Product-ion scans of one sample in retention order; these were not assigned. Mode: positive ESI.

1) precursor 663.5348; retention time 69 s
481.3969:95
495.0851:159
495.2537:159
496.2185:182
497.3444:64
507.2092:63
511.9910:88
551.2417:830
551.4766:227
551.7494:56
552.2018:427
552.3190:67
553.2946:76
556.6794:71
600.4288:74
603.3121:72
605.7843:86
607.2723:999
608.3139:343
610.1523:93
615.8723:56
621.1172:87
624.8040:75
628.1342:61
632.2407:64
644.7241:78
645.1793:60
647.4346:78

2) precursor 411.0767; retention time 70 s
129.1155:273
173.0877:280
188.9278:284
189.9452:293
201.0844:364
255.1609:652
283.1713:303
327.2594:394
329.2433:352
334.1382:306
335.1444:296
336.1398:583
339.1693:620
347.6781:261
355.8414:278
359.0533:364
370.9622:269
376.8969:312
388.3424:305
391.0892:566
392.0589:404
392.2723:305
393.1960:999
393.4584:384
393.9103:452
394.2683:255
395.1473:294
411.0746:587

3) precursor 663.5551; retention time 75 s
311.0520:58
332.1842:49
334.0394:71
486.4597:60
495.2432:316
496.2490:132
551.2161:463
551.3256:102
552.2391:446
552.6143:71
553.3000:75
579.8037:44
599.8342:53
602.6742:48
604.1000:41
607.2754:999
608.2898:221
608.4606:68
609.2762:44
617.1610:45
617.8848:59
627.9104:62
631.2094:81
640.4896:50
645.8219:50
646.8697:105
654.3018:87
660.6976:70

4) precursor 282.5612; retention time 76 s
109.0322:154
110.1466:113
111.0886:117
121.1019:129
123.0833:165
125.1262:140
129.1187:125
135.1418:229
137.0831:232
139.1118:147
149.1944:236
163.1499:173
164.1414:93
165.0991:136
177.1562:363
185.0435:154
191.1628:111
198.9856:120
205.0349:154
221.2241:151
226.1745:116
236.9044:104
247.1714:999
248.2429:254
263.1867:436
264.0289:164
265.1900:931
266.1902:119

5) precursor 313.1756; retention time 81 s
109.1021:297
123.0578:432
149.1781:294
151.0679:333
152.9906:588
172.1978:319
175.0217:360
177.0527:475
182.8985:420
191.1815:366
199.0028:709
202.2092:411
217.0541:718
228.1342:659
228.2736:273
236.9593:533
253.0830:867
257.1340:640
258.1283:395
265.9281:386
267.2409:331
271.0362:592
277.0499:501
279.1570:455
281.9909:320
295.1430:999
296.2424:859
298.7407:337

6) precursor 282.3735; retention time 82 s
107.0934:99
109.1122:130
111.1156:118
113.9974:99
121.0531:154
123.0950:153
135.0679:219
137.1599:150
148.8352:114
149.0815:343
151.0746:156
152.9413:128
167.0729:129
177.1181:170
185.0992:93
191.1622:154
193.2058:100
211.0605:93
218.1443:90
225.1242:105
238.8461:101
245.1240:207
247.1961:835
259.8368:90
262.9883:206
263.2113:285
264.1478:151
265.2164:999

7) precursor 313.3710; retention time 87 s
103.1270:622
114.0843:364
118.9906:370
170.0797:480
173.0683:321
199.1466:840
205.0845:480
213.2718:331
213.9008:532
220.1153:328
228.0838:858
239.1022:422
242.0842:355
253.2863:819
257.1096:963
257.2630:688
267.1812:999
269.0362:461
270.9613:326
272.3036:477
278.1026:318
281.0531:377
281.9593:368
294.1079:664
294.8403:433
295.1631:572
296.9596:657
308.7406:385

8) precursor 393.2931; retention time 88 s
183.0101:129
199.2262:105
213.1407:143
251.0582:143
253.1561:113
265.2993:127
267.0866:401
268.1392:999
269.1271:710
283.2248:185
309.1502:174
333.1358:169
335.0073:139
335.2214:306
348.3342:103
349.1467:101
357.0879:187
358.9850:143
361.9452:122
370.2401:132
371.2745:257
375.1219:288
375.2610:101
375.6835:115
376.2888:972
377.2207:241
379.0866:113
380.3329:102

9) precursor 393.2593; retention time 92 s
125.1106:130
149.0526:241
211.0941:139
213.0515:139
229.1189:168
266.0374:297
267.1168:361
268.1308:999
269.1453:571
270.1496:125
279.0151:123
281.0869:243
301.2720:180
331.9283:129
333.1708:143
335.1583:653
335.9591:159
343.0560:163
349.6780:155
351.3986:149
352.1506:182
361.3048:152
363.2441:125
365.0732:169
374.7995:249
375.1190:247
375.9926:148
377.1246:161

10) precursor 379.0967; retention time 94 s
145.1895:208
155.0757:170
157.0765:364
159.1087:654
171.0549:607
183.1469:206
185.0640:140
194.9660:200
197.0423:326
199.1325:200
210.8968:143
213.1338:212
237.0930:155
251.0366:457
253.1438:311
254.1231:170
267.1861:226
275.0290:247
284.0848:252
293.2913:254
295.1290:461
309.1504:299
315.1803:138
334.1482:999
337.0979:132
351.9282:251
357.3136:136
361.1536:169

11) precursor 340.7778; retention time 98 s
137.0841:259
163.9901:276
183.1160:274
205.2097:276
213.9918:259
227.0396:217
233.1775:310
241.1015:288
248.2406:232
255.0536:231
255.2714:268
271.8058:270
281.2372:423
282.2404:283
282.9891:329
284.1157:317
290.9906:294
294.8940:301
296.1198:313
297.2100:725
298.9595:298
312.2006:353
312.9564:361
321.2446:652
322.0286:839
322.3137:539
323.1382:999
327.9282:285

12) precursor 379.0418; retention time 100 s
155.1046:303
157.0223:530
157.9906:218
159.0238:799
171.0792:779
172.1188:225
185.0479:389
195.0472:353
197.0575:346
199.1801:270
200.0754:314
201.1474:235
211.0991:264
251.1443:423
252.2323:401
253.1556:999
267.1156:389
293.1456:312
295.1909:212
311.1273:305
315.0787:279
333.1264:532
334.0706:796
355.8969:257
359.2752:243
360.1672:248
362.0971:269
363.3139:312

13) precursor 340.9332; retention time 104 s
123.1413:208
139.0840:262
148.8970:279
173.0342:598
177.1230:437
178.9914:340
185.9591:267
206.2409:262
211.0364:214
230.1775:194
240.2680:267
247.1157:199
253.8684:297
265.2564:999
277.9279:211
283.8342:276
291.0730:391
295.1612:511
295.8655:221
303.2095:509
304.3049:241
313.1789:652
321.0766:975
322.1545:482
323.8668:255
324.3972:233
325.1460:217
337.8669:464

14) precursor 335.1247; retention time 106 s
183.1510:373
189.0923:229
197.9280:440
209.8347:321
217.0219:231
238.0394:519
245.1680:284
251.9339:218
255.9568:347
268.7718:449
280.2656:267
281.0242:221
282.2717:216
288.9804:552
291.1536:408
291.8344:287
303.9800:425
313.2444:219
315.0201:999
315.9279:309
316.9185:715
318.1876:306
319.1706:536
320.1165:214
326.2405:348
328.9433:338
329.1985:283
332.0118:256

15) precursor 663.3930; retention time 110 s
333.9376:38
334.1418:80
338.0760:33
495.2222:177
496.1786:92
544.1780:30
551.2382:441
552.2188:198
552.4117:32
564.3656:71
568.2092:35
596.0531:31
598.4301:31
605.4576:51
606.6791:53
607.2950:999
608.3568:295
609.6249:49
617.7228:36
618.5464:30
619.5244:46
627.1470:34
631.6469:44
637.3033:33
639.3457:33
646.0403:38

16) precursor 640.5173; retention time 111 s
196.1096:842
308.1158:444
310.1456:496
311.0798:519
319.1154:363
337.0192:490
427.2280:828
453.0218:478
460.9279:324
499.9302:384
514.2097:344
527.1775:460
528.3157:530
571.0573:635
578.1157:375
583.0535:642
583.9297:384
592.8068:509
593.7729:392
594.2089:902
597.8678:679
600.8344:403
620.0846:498
620.8928:504
621.8314:999
622.5700:451
623.2609:553
632.0229:815

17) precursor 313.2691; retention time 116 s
109.0846:217
172.1152:530
182.1473:281
199.0847:170
206.8969:151
214.2402:151
219.1013:298
230.9907:236
238.9906:229
239.2596:232
239.7565:243
253.1065:334
254.2365:176
255.1479:148
255.7715:151
257.0425:360
257.2833:172
263.0807:596
266.0221:265
267.1909:999
268.1228:564
271.0774:296
271.2518:176
276.9973:219
279.0534:324
280.9907:177
294.2025:453
295.0498:242

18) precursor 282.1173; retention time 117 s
121.1135:78
127.9983:86
136.0219:74
137.1675:107
139.0841:76
149.0742:258
154.0209:95
163.1460:132
165.0924:127
167.0579:213
170.0626:89
171.0955:83
174.9905:74
177.1172:119
179.9823:113
181.0842:114
191.2227:201
205.1176:134
211.0529:81
245.1758:121
247.1817:999
248.1884:87
252.0633:155
262.9047:132
263.1560:392
263.9820:169
265.2054:718
277.8432:120

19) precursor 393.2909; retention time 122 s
157.0530:117
158.9012:110
171.0393:167
195.0232:147
201.1553:113
211.0676:132
265.1181:144
266.1886:165
267.1541:128
268.1002:999
269.1631:615
270.2068:254
282.2041:157
297.9877:226
322.2092:138
332.0163:290
333.0867:132
335.1736:339
349.2409:119
352.0996:117
361.1703:166
363.2019:129
371.8450:133
375.2067:350
375.8031:138
376.2300:504
377.2101:221
391.6658:183

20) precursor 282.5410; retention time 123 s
109.1155:90
128.1472:43
135.0917:168
137.1112:89
149.1246:44
150.0839:40
151.0884:78
153.0828:121
163.2048:123
165.1580:108
177.1107:109
183.1627:88
189.0847:46
191.0793:77
195.1220:39
205.1330:70
207.1746:46
217.1783:45
221.2293:121
242.7402:44
245.0993:51
247.1850:787
248.2056:190
257.8750:38
263.1985:174
264.2231:52
265.2025:999
266.1074:51

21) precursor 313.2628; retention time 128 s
109.1341:649
111.1152:375
131.9927:792
134.1124:305
136.1033:309
137.1285:996
171.1431:350
173.1384:854
182.9580:320
186.0835:377
199.0468:451
201.1602:410
211.1781:328
228.0531:606
239.0842:316
253.1782:417
257.2155:929
269.0572:520
274.0532:535
277.1753:353
280.0217:389
285.0346:442
293.1162:849
294.7094:999
295.0546:852
295.2474:636
295.8055:588
296.2540:539

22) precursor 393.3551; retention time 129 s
146.0651:169
150.0440:181
173.0983:145
185.0842:148
196.9328:140
211.0565:178
212.2357:139
224.1469:139
249.0868:180
251.0731:228
268.1013:999
269.0747:492
277.1359:223
291.1532:251
309.0530:166
323.1321:160
333.1161:265
333.9951:138
335.1561:451
338.1507:257
371.7305:167
373.2475:158
373.9323:239
375.0289:159
375.2458:301
376.1298:316
376.3244:337
377.2837:336

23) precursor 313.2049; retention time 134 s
109.1005:211
125.1137:170
133.0218:410
161.0534:176
184.0529:185
191.0989:168
218.0527:153
224.8653:220
236.1468:232
237.1996:238
238.0533:156
251.0296:255
253.0616:321
253.2423:189
254.1424:175
257.2254:393
267.1606:202
272.9906:284
275.8030:254
279.1155:168
281.0535:291
283.9293:161
294.8037:152
295.1951:999
295.8347:201
296.0909:192
300.6809:385
301.2715:407

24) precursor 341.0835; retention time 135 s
109.0799:480
111.1509:260
122.1155:532
167.8968:412
177.1779:329
186.9593:432
189.0443:297
227.1156:505
237.0297:440
243.1156:337
247.1362:519
254.9555:371
265.2787:771
268.1626:399
279.1911:756
292.9939:365
295.0662:418
298.9487:377
302.1155:273
312.1803:269
319.0532:373
321.0669:999
322.0922:451
322.9025:276
323.1044:476
323.8364:318
324.0396:463
325.2168:273

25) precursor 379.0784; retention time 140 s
109.1406:297
145.1081:195
157.1003:374
159.0743:633
160.1130:193
171.1343:623
177.0840:252
185.0887:289
192.9914:177
195.1333:286
211.0697:239
214.0776:205
217.1177:220
226.0536:316
251.0485:513
253.0936:341
283.1634:186
307.0531:355
309.1763:369
311.1780:172
318.0217:176
321.1673:323
323.2318:240
331.0286:249
334.1113:999
335.2766:222
359.3708:358
360.0649:505

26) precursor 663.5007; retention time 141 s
408.8034:51
477.1163:65
495.2032:370
496.1443:146
527.0531:64
535.2409:50
551.1788:999
551.9035:83
552.3090:517
607.3057:725
607.5004:70
607.9304:62
608.3143:159
612.2139:48
620.4117:90
626.9417:71
627.7728:50
632.3035:51
638.9283:64
641.6100:76
642.1473:137
643.8485:82
646.2479:78
647.3968:57
648.2955:86
654.5530:59
658.6156:56
660.3667:50

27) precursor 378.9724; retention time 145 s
115.0210:115
129.0841:112
157.0349:172
159.0904:273
171.0364:359
195.0514:371
209.0753:184
227.1646:280
230.2780:114
251.1228:630
252.1292:432
253.1176:708
254.2001:223
255.2064:201
281.1219:125
289.8797:122
293.0254:109
295.1978:289
300.0219:117
302.9235:179
309.2100:379
332.1992:173
334.0430:999
337.1707:131
339.1247:270
356.8196:138
360.2950:118
361.1739:113

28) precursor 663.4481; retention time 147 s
283.0219:80
332.1448:111
334.1070:105
439.1660:108
495.0517:61
495.3035:93
496.2729:230
511.5262:60
546.3365:79
551.2722:999
552.3365:462
561.7094:83
564.0532:65
570.5544:66
576.6781:105
606.9609:73
607.2781:892
607.4399:226
608.2415:287
616.4188:140
617.9598:77
621.2411:82
626.0450:141
627.0550:59
629.8058:62
642.2736:66
647.1473:146
649.4755:170

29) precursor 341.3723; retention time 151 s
123.1428:293
149.1396:238
151.1322:195
178.1781:334
203.0531:293
229.2718:201
230.9595:217
251.7733:172
259.1468:249
259.8972:167
264.9918:251
266.0532:174
278.0526:320
280.1705:182
282.2284:332
283.9906:171
294.0311:170
294.1824:158
296.9905:155
303.9284:190
304.2274:276
305.3029:160
314.3487:441
321.2406:185
322.1349:999
323.1195:682
324.1779:160
325.0219:207

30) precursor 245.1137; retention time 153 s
120.1493:522
121.0816:192
135.0528:174
136.0530:139
144.0829:66
152.1152:95
156.9894:85
172.9278:116
173.1170:513
175.0530:300
183.2089:129
197.1151:308
199.0137:261
201.1053:639
207.1154:295
208.9479:317
214.1158:424
215.0520:999
217.0688:483
225.0785:417
226.8691:204
227.0799:260

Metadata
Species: Fungi
Acquired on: amaZon X
Study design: Crude extracts of many fungal strains isolated from plant root endosphere were profiled by UPLC-ESI-MS/MS for chemotaxonomy. Each run is a different strain in pure culture.
Preparation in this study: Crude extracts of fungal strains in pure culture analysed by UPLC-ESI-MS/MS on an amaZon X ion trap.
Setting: root endosphere isolate
Material: crude extract of pure fungal culture
Method: UPLC-ESI-MS/MS, amaZon X
Dataset: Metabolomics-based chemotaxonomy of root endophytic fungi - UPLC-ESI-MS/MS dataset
